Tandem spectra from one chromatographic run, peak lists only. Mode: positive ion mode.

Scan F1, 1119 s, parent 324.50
(91.0527, 8)
(105.0324, 19)
(112.8942, 8)
(114.8937, 5)
(131.0845, 7)
(147.0778, 23)
(163.0743, 100)
(164.0762, 9)
(167.1030, 5)
(175.1105, 6)
(199.1543, 5)
(277.2144, 5)
(279.2321, 12)
(293.2077, 5)
(295.2385, 6)
(301.1424, 5)
(303.2367, 6)
(304.2973, 32)
(305.2953, 9)
(307.2413, 5)
(312.2558, 5)
(313.1646, 5)
(313.2455, 6)
(317.1112, 6)
(317.2110, 8)
(320.2936, 5)
(321.1315, 5)
(321.2383, 9)

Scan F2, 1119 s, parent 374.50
(85.0289, 6)
(105.0340, 13)
(129.0578, 3)
(147.0791, 3)
(149.0222, 10)
(163.0757, 100)
(164.0797, 15)
(193.1008, 3)
(199.0736, 8)
(227.1321, 3)
(257.0734, 14)
(271.1526, 5)
(299.1617, 15)
(329.2491, 4)
(341.2698, 7)
(343.1541, 9)
(344.1637, 3)
(347.2621, 4)
(351.1911, 3)
(351.2552, 3)
(353.1872, 4)
(355.0799, 4)
(355.2503, 3)
(363.2508, 3)
(365.1369, 18)
(365.2835, 4)
(366.1397, 6)
(367.2282, 3)

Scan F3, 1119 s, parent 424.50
(59.0593, 7)
(85.0288, 20)
(133.0902, 8)
(185.1175, 12)
(271.1531, 16)
(279.2326, 9)
(315.1826, 8)
(341.2672, 13)
(383.2864, 9)
(385.3070, 11)
(387.2130, 7)
(391.2837, 16)
(399.2526, 15)
(400.2452, 8)
(400.3432, 100)
(401.3455, 53)
(402.3586, 12)
(403.2292, 8)
(403.3087, 8)
(405.2848, 8)
(408.2878, 13)
(409.1901, 8)
(409.2919, 18)
(410.2995, 26)
(415.2737, 9)
(417.1361, 7)
(421.2326, 23)
(422.2431, 7)

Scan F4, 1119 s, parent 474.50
(147.0667, 34)
(221.0817, 39)
(279.2338, 27)
(295.1041, 27)
(341.0179, 100)
(359.2083, 25)
(427.3224, 27)
(429.0876, 46)
(437.3339, 26)
(443.3089, 31)
(445.1183, 100)
(446.1215, 52)
(446.3227, 28)
(447.1132, 26)
(447.3431, 31)
(451.2968, 29)
(457.3030, 38)
(459.3066, 43)
(461.3182, 62)
(462.1533, 26)
(463.3414, 38)
(464.3110, 48)
(465.2604, 83)
(465.3162, 26)
(465.3563, 58)
(467.2730, 35)
(471.3282, 74)
(472.3344, 38)

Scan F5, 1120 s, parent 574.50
(277.2107, 12)
(341.3061, 24)
(535.4011, 14)
(547.3871, 13)
(551.3987, 18)
(553.3172, 100)
(553.4167, 12)
(554.3221, 36)
(555.3228, 35)
(557.2916, 13)
(557.3706, 27)
(558.3958, 12)
(559.3188, 18)
(559.3715, 23)
(560.3823, 22)
(561.3143, 26)
(562.3304, 23)
(563.3396, 46)
(564.3394, 20)
(565.3243, 41)
(566.3333, 15)
(567.3180, 30)
(568.3843, 12)
(569.3184, 24)
(569.4308, 14)
(570.3155, 14)
(571.3322, 44)
(572.3553, 14)

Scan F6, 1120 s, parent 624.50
(221.0835, 17)
(281.0510, 13)
(341.3028, 23)
(355.0697, 73)
(356.0700, 21)
(357.0647, 15)
(400.9847, 12)
(583.3226, 19)
(584.3272, 11)
(600.4570, 11)
(603.3237, 15)
(603.4056, 15)
(605.3394, 13)
(605.3976, 11)
(609.3592, 13)
(610.1832, 100)
(611.1835, 71)
(611.3844, 17)
(612.1817, 50)
(613.2032, 22)
(614.1810, 12)
(616.1732, 22)
(619.3832, 17)
(620.3466, 16)
(620.4307, 97)
(621.3634, 13)
(621.4299, 38)
(622.4386, 17)

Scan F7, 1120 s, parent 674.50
(341.0173, 22)
(355.0730, 29)
(356.0806, 17)
(429.0885, 41)
(430.0887, 19)
(600.4756, 17)
(616.1706, 21)
(617.3501, 18)
(644.3738, 26)
(651.4013, 22)
(652.4678, 23)
(654.2748, 17)
(657.3857, 18)
(658.4953, 18)
(660.4146, 18)
(661.3936, 27)
(662.3195, 26)
(662.4486, 18)
(663.3623, 21)
(663.4143, 28)
(664.4644, 100)
(665.2878, 17)
(665.3959, 26)
(665.4658, 90)
(667.3829, 18)
(668.4211, 18)
(669.3914, 26)
(671.4651, 23)

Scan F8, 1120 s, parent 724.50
(184.0721, 20)
(233.1856, 18)
(365.1391, 49)
(381.1111, 71)
(382.1103, 20)
(546.3260, 18)
(644.4838, 49)
(687.4267, 26)
(700.3875, 20)
(701.1352, 20)
(701.3972, 17)
(703.4474, 26)
(705.1510, 17)
(706.5051, 25)
(708.4969, 100)
(709.4086, 50)
(709.4866, 46)
(710.4013, 21)
(713.2980, 26)
(714.4279, 32)
(715.3590, 52)
(715.4651, 38)
(716.4293, 22)
(716.5016, 21)
(717.3633, 18)
(718.4271, 37)
(720.4810, 29)
(721.4364, 27)

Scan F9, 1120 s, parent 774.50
(184.0715, 26)
(281.0462, 30)
(421.2347, 41)
(425.1581, 26)
(429.0908, 25)
(437.2030, 60)
(751.3804, 36)
(752.2090, 30)
(752.4773, 52)
(753.4453, 34)
(753.5092, 57)
(754.4310, 32)
(755.3384, 23)
(756.4684, 23)
(758.2206, 100)
(758.4034, 27)
(759.2101, 83)
(759.5252, 40)
(760.2151, 58)
(760.3911, 45)
(760.5640, 31)
(761.3893, 37)
(762.2168, 28)
(763.4479, 49)
(764.5979, 25)
(766.4982, 40)
(770.4216, 23)
(770.5000, 23)

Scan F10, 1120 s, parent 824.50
(307.2536, 40)
(355.0705, 34)
(421.2289, 100)
(437.2036, 52)
(730.9041, 31)
(801.4684, 36)
(802.5444, 65)
(804.4327, 33)
(804.5098, 29)
(805.4871, 34)
(805.5556, 40)
(807.4442, 77)
(808.3071, 29)
(809.4297, 29)
(809.5300, 69)
(810.5100, 45)
(811.3525, 51)
(812.5497, 38)
(813.1042, 36)
(814.5052, 40)
(815.4265, 40)
(816.4867, 33)
(817.5040, 38)
(818.2427, 33)
(818.4501, 58)
(819.5087, 49)
(820.5771, 55)
(821.4673, 33)

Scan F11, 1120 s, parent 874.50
(588.4899, 28)
(618.4442, 31)
(680.4279, 23)
(782.4078, 30)
(851.4843, 24)
(851.5440, 25)
(853.6252, 20)
(854.4713, 37)
(855.5205, 21)
(857.3055, 21)
(858.4865, 26)
(858.6293, 21)
(859.8090, 24)
(860.4303, 21)
(860.5659, 21)
(861.4813, 29)
(862.4868, 20)
(862.5222, 24)
(862.6164, 100)
(863.6292, 70)
(864.4900, 23)
(864.6378, 20)
(865.5533, 37)
(866.4597, 33)
(867.4392, 29)
(867.5889, 27)
(871.4965, 29)
(872.5482, 27)

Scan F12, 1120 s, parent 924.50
(600.4743, 36)
(692.3824, 46)
(694.3672, 37)
(808.3018, 37)
(870.2636, 32)
(884.2263, 42)
(901.3576, 26)
(901.4996, 44)
(903.5873, 26)
(905.5388, 75)
(906.5058, 64)
(907.5287, 29)
(908.2764, 29)
(908.6010, 36)
(909.2884, 33)
(909.5900, 26)
(911.4470, 33)
(913.1077, 51)
(914.3571, 25)
(914.5165, 43)
(916.4636, 26)
(917.5199, 30)
(918.5959, 100)
(919.4587, 33)
(919.6055, 74)
(920.5251, 45)
(922.0114, 53)
(922.9847, 54)

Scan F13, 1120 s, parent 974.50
(112.8972, 38)
(546.3340, 66)
(548.3373, 38)
(676.3915, 58)
(694.3966, 48)
(828.2803, 49)
(916.1686, 42)
(953.4167, 49)
(956.8536, 62)
(958.1578, 62)
(958.5020, 62)
(959.5051, 38)
(960.1859, 43)
(960.6272, 75)
(961.5737, 41)
(962.2873, 50)
(962.6284, 100)
(963.4794, 56)
(963.6589, 56)
(963.9943, 62)
(964.1680, 44)
(964.6376, 69)
(965.4785, 66)
(966.3723, 44)
(967.5155, 62)
(972.1525, 72)
(972.6108, 50)
(972.9731, 50)

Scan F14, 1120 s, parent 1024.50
(112.8948, 44)
(546.3237, 66)
(547.3152, 43)
(616.1551, 48)
(1001.4551, 78)
(1001.5713, 69)
(1003.3688, 69)
(1003.6178, 85)
(1004.0687, 62)
(1004.4449, 85)
(1004.8411, 100)
(1006.6508, 81)
(1007.6813, 39)
(1009.5695, 39)
(1010.3325, 39)
(1010.6243, 62)
(1012.0884, 46)
(1012.6681, 90)
(1014.4052, 82)
(1016.5592, 39)
(1017.5005, 39)
(1017.6320, 82)
(1018.0546, 62)
(1018.5620, 62)
(1018.6330, 78)
(1019.0011, 62)
(1021.9470, 62)
(1022.5115, 47)

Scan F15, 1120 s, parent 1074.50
(546.3326, 100)
(868.2664, 24)
(926.2071, 77)
(1036.9178, 23)
(1048.7661, 23)
(1050.6741, 35)
(1051.2921, 53)
(1053.5920, 70)
(1054.5283, 41)
(1054.7795, 32)
(1055.6716, 23)
(1056.5380, 70)
(1059.5688, 29)
(1060.3735, 35)
(1060.5989, 24)
(1060.6909, 48)
(1062.7156, 29)
(1065.6464, 50)
(1065.8761, 24)
(1066.0790, 24)
(1066.6298, 24)
(1066.7128, 24)
(1066.8999, 24)
(1067.6704, 35)
(1068.5693, 36)
(1068.6460, 35)
(1069.5461, 27)
(1071.3915, 27)

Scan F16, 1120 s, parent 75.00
(51.0238, 3)
(53.0022, 7)
(53.0372, 4)
(54.0086, 3)
(55.0535, 5)
(56.0480, 3)
(57.0677, 4)
(59.0524, 100)
(60.0442, 6)
(60.0797, 7)
(61.0339, 5)
(67.0542, 4)
(69.0440, 16)
(70.0647, 7)
(72.0435, 10)
(72.0808, 6)
(73.0703, 5)

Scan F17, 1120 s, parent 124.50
(55.0539, 8)
(58.0662, 55)
(59.0497, 44)
(59.0731, 18)
(60.0454, 9)
(65.0394, 20)
(70.0674, 7)
(72.0829, 14)
(73.0647, 22)
(77.0398, 14)
(79.0560, 7)
(80.0489, 8)
(81.0708, 6)
(89.0612, 6)
(91.0553, 11)
(93.0624, 13)
(103.0533, 6)
(105.0322, 6)
(106.0661, 11)
(107.0737, 10)
(108.0798, 11)
(109.0108, 7)
(114.0939, 8)
(117.0636, 9)
(118.0445, 6)
(118.0872, 100)
(121.0301, 13)
(122.0981, 16)

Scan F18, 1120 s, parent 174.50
(69.0714, 19)
(73.0664, 30)
(77.0390, 35)
(79.0557, 18)
(91.0550, 22)
(93.0686, 20)
(102.0921, 21)
(105.0339, 62)
(105.0691, 17)
(107.0495, 24)
(115.0546, 16)
(121.0309, 18)
(121.1029, 20)
(129.0669, 18)
(130.0677, 22)
(131.0793, 19)
(133.0666, 27)
(135.0451, 41)
(135.1042, 29)
(149.0240, 75)
(149.1192, 16)
(157.0849, 22)
(158.0994, 20)
(158.1535, 100)
(162.1105, 20)
(163.0753, 23)
(163.1272, 20)
(164.0801, 22)

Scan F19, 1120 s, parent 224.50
(57.0708, 13)
(91.0552, 14)
(93.0693, 16)
(95.0856, 11)
(119.0866, 18)
(121.0289, 15)
(129.0711, 20)
(133.1027, 13)
(141.0027, 14)
(145.1031, 15)
(149.0251, 100)
(155.0715, 14)
(159.0659, 28)
(159.1186, 13)
(161.0947, 16)
(165.0564, 23)
(171.1009, 19)
(173.0862, 13)
(177.0565, 11)
(177.1290, 19)
(205.1597, 84)
(206.1623, 28)
(207.1660, 21)
(217.1097, 27)
(219.1785, 22)
(220.1842, 33)
(221.1566, 13)
(222.1137, 16)

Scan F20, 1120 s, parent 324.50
(91.0540, 6)
(105.0331, 21)
(112.8958, 9)
(114.8938, 4)
(131.0854, 7)
(147.0800, 25)
(153.0776, 5)
(159.1160, 4)
(161.1330, 4)
(163.0766, 100)
(164.0790, 9)
(175.1120, 6)
(212.2392, 5)
(223.1234, 6)
(277.1732, 6)
(279.2368, 9)
(289.2153, 5)
(301.1426, 6)
(303.2316, 7)
(304.3035, 22)
(305.2540, 4)
(305.3007, 7)
(307.2505, 5)
(309.1898, 6)
(311.2248, 5)
(313.2415, 9)
(317.1190, 8)
(317.2081, 8)

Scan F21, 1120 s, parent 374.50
(85.0271, 7)
(101.0950, 6)
(105.0319, 11)
(133.0920, 5)
(149.0228, 12)
(163.0752, 100)
(164.0791, 17)
(165.0864, 4)
(199.0728, 30)
(227.1266, 4)
(257.0723, 16)
(271.1543, 8)
(299.1622, 40)
(300.1653, 6)
(301.2506, 8)
(311.2389, 5)
(329.2460, 10)
(341.2683, 6)
(343.1554, 12)
(347.2573, 8)
(351.1970, 4)
(354.3351, 5)
(355.0718, 5)
(359.2867, 5)
(365.1377, 33)
(365.2702, 5)
(366.1354, 9)
(367.2259, 5)

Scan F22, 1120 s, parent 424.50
(85.0281, 12)
(133.0867, 8)
(149.0227, 8)
(185.1139, 8)
(271.1570, 10)
(299.1578, 9)
(300.1654, 7)
(341.2655, 9)
(373.2701, 8)
(383.2782, 8)
(387.2133, 9)
(391.2858, 22)
(392.2858, 10)
(399.2520, 21)
(400.2519, 20)
(400.3418, 100)
(401.3440, 52)
(402.3500, 10)
(403.2258, 7)
(403.3159, 8)
(408.2859, 8)
(409.1910, 7)
(409.2935, 13)
(410.2976, 20)
(411.2959, 8)
(412.3221, 7)
(421.2340, 33)
(421.3255, 8)

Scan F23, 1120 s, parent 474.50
(133.0863, 30)
(147.0655, 37)
(277.2123, 30)
(341.0169, 100)
(359.2063, 32)
(401.3164, 34)
(403.3163, 43)
(417.3023, 34)
(419.3185, 30)
(429.0880, 41)
(443.3166, 38)
(445.1174, 85)
(445.3311, 34)
(446.1223, 58)
(447.3470, 43)
(451.2923, 30)
(457.2968, 61)
(459.3037, 30)
(461.3202, 56)
(462.1373, 30)
(463.3364, 51)
(464.3264, 42)
(465.2601, 87)
(465.3559, 77)
(466.2629, 34)
(469.2842, 29)
(471.3308, 97)
(472.3354, 42)

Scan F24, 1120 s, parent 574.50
(341.3010, 32)
(349.3099, 14)
(512.4266, 20)
(515.3775, 14)
(535.3834, 14)
(550.6349, 19)
(552.4144, 14)
(553.3140, 100)
(554.3228, 38)
(555.3369, 35)
(556.4453, 16)
(557.2705, 14)
(557.3833, 22)
(559.2959, 22)
(559.3841, 39)
(561.3144, 31)
(561.3784, 14)
(562.3237, 20)
(563.2231, 15)
(563.3380, 48)
(564.3399, 25)
(565.3218, 43)
(566.3317, 30)
(567.2874, 21)
(569.3250, 27)
(569.4399, 17)
(571.3444, 43)
(572.3542, 21)

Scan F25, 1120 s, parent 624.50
(221.0844, 23)
(267.0017, 13)
(281.0542, 14)
(341.3084, 31)
(355.0724, 70)
(356.0711, 24)
(357.0683, 18)
(556.4482, 12)
(565.3286, 12)
(583.3226, 19)
(601.3243, 16)
(603.4205, 17)
(605.4014, 19)
(606.3330, 14)
(607.3792, 12)
(609.3683, 17)
(609.4658, 15)
(610.1837, 100)
(611.1873, 69)
(612.1848, 48)
(613.1848, 28)
(614.1841, 14)
(616.1779, 26)
(617.3863, 22)
(619.3939, 17)
(620.4364, 93)
(621.4333, 48)
(622.4520, 14)

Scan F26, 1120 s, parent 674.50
(133.0863, 15)
(341.0187, 23)
(355.0735, 20)
(429.0905, 35)
(430.0883, 17)
(431.0937, 16)
(600.4636, 13)
(616.1741, 15)
(647.4330, 14)
(652.4015, 16)
(653.3561, 17)
(654.4496, 13)
(655.3225, 34)
(657.3427, 24)
(658.4248, 20)
(659.3854, 17)
(659.4456, 14)
(661.3337, 25)
(661.3953, 18)
(663.4410, 20)
(664.4633, 100)
(665.4294, 26)
(665.4874, 30)
(667.4899, 14)
(668.4142, 23)
(670.3930, 15)
(671.2239, 16)
(671.3989, 16)

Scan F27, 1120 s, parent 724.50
(365.1346, 26)
(381.1070, 30)
(432.2667, 21)
(588.4951, 17)
(665.4361, 17)
(691.4327, 15)
(691.4881, 15)
(701.4004, 35)
(705.4137, 29)
(705.4844, 26)
(706.3694, 32)
(706.5266, 16)
(708.4838, 100)
(709.4366, 59)
(709.4985, 27)
(710.4285, 26)
(710.4774, 20)
(711.4052, 16)
(712.4418, 27)
(713.4175, 26)
(713.4783, 22)
(715.3522, 21)
(716.3643, 17)
(717.3756, 26)
(718.4174, 26)
(720.3864, 19)
(721.3947, 19)
(722.4438, 19)

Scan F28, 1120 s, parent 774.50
(421.2308, 70)
(422.2321, 26)
(437.2083, 70)
(751.4508, 76)
(752.5158, 100)
(753.5240, 29)
(754.4568, 34)
(754.5322, 36)
(756.4801, 55)
(757.3848, 41)
(758.2233, 75)
(759.2200, 62)
(759.4117, 30)
(760.2123, 58)
(760.4717, 37)
(760.5440, 26)
(761.2140, 29)
(761.3979, 24)
(762.2303, 25)
(763.4319, 34)
(763.5146, 44)
(764.3950, 48)
(765.3512, 24)
(766.4957, 72)
(768.4629, 29)
(769.3738, 34)
(769.5098, 50)
(772.3099, 24)

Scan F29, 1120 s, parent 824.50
(307.2671, 20)
(336.6897, 19)
(399.2524, 25)
(421.2325, 66)
(422.2417, 18)
(425.1648, 27)
(437.2087, 100)
(438.2064, 18)
(554.4910, 34)
(564.4836, 19)
(580.4921, 26)
(800.5566, 18)
(803.5210, 18)
(806.5014, 18)
(807.4432, 19)
(807.5780, 26)
(810.5263, 36)
(811.3797, 32)
(811.5867, 18)
(812.6148, 18)
(814.3289, 39)
(815.4496, 18)
(816.5143, 51)
(817.4705, 85)
(819.3940, 22)
(819.4595, 36)
(821.5153, 22)
(822.5211, 43)

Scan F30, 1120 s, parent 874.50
(437.2127, 12)
(546.3273, 26)
(586.4954, 11)
(598.4861, 20)
(602.4623, 15)
(604.4641, 17)
(660.4781, 16)
(678.4188, 18)
(718.3930, 13)
(736.3546, 21)
(851.4655, 28)
(852.7672, 17)
(853.4767, 16)
(853.6912, 15)
(854.5202, 19)
(855.4102, 13)
(855.5711, 16)
(857.5182, 28)
(859.5665, 16)
(860.5741, 28)
(861.4850, 29)
(862.6112, 100)
(863.6318, 41)
(865.5623, 23)
(867.5504, 16)
(870.4344, 13)
(872.5023, 14)
(872.6443, 22)

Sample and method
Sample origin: Homo sapiens
Instrument: TripleTOF 5600+
Material: serum
Clinical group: NASH with hepatocellular carcinoma
Method: SWATH positive mode
Title: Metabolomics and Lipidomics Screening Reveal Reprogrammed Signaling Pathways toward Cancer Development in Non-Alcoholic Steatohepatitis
